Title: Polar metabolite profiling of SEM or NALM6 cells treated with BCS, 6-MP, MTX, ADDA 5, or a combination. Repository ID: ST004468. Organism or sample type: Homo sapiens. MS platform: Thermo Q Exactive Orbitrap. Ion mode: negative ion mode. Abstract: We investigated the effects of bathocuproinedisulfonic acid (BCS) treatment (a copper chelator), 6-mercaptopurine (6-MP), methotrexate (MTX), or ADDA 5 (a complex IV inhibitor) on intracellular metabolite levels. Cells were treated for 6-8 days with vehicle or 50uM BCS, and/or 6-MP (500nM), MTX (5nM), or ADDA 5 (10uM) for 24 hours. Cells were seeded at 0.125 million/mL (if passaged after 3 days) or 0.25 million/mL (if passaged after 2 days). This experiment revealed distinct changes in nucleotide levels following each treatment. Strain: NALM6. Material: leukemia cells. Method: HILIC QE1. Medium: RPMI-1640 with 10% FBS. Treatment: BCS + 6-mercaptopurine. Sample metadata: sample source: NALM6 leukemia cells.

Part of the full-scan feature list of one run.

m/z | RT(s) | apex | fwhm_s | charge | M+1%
181.026 | 144 | 5.2e5 | 13 | - | -
513.088 | 144 | 5.2e5 | 4 | - | -
249.088 | 144 | 4.9e5 | 4 | - | -
513.067 | 144 | 4.8e5 | 5 | - | -
333.014 | 144 | 4.8e5 | 5 | - | -
322.003 | 144 | 4.6e5 | 8 | - | -
645.062 | 144 | 4.5e5 | 5 | - | -
602.121 | 144 | 4.4e5 | 14 | - | -
239.031 | 144 | 4.4e5 | 5 | - | -
274.003 | 145 | 1.2e6 | 5 | - | -
129.031 | 146 | 5.6e5 | 24 | - | -
140.035 | 147 | 1.2e6 | 14 | - | -
141.983 | 149 | 5.1e6 | 11 | - | -
253.047 | 149 | 3.8e6 | 4 | - | -
126.996 | 149 | 3.5e6 | 5 | - | -
277.029 | 149 | 3.5e6 | 4 | - | -
236.003 | 149 | 2.6e6 | 6 | - | -
143.980 | 149 | 1.5e6 | 10 | - | -
185.003 | 149 | 9.5e5 | 5 | - | -
152.035 | 149 | 6.9e5 | 37 | - | -
191.046 | 149 | 4.4e5 | 6 | - | -
326.975 | 149 | 4.4e5 | 6 | - | -
89.025 | 150 | 1.0e6 | 38 | - | -
117.019 | 150 | 8.5e5 | 35 | - | -
272.050 | 154 | 5.5e6 | 3 | 1 | 13
591.159 | 154 | 5.2e6 | 4 | 1 | 31
380.056 | 154 | 3.3e6 | 3 | 1 | 16
277.029 | 154 | 2.7e6 | 3 | - | -
278.013 | 154 | 2.6e6 | 14 | 1 | 14
324.019 | 154 | 2.3e6 | 10 | 1 | 16
226.018 | 154 | 2.3e6 | 3 | 1 | 10
255.233 | 154 | 2.2e6 | 3 | 1 | 16
235.073 | 154 | 2.2e6 | 7 | 1 | 13
407.002 | 154 | 2.0e6 | 5 | - | -
306.986 | 154 | 2.0e6 | 3 | - | -
250.018 | 154 | 1.8e6 | 4 | - | -
552.094 | 154 | 1.6e6 | 10 | 1 | 25
422.997 | 154 | 1.5e6 | 10 | - | -
284.024 | 154 | 1.5e6 | 7 | - | -
413.954 | 154 | 1.4e6 | 10 | 1 | 17
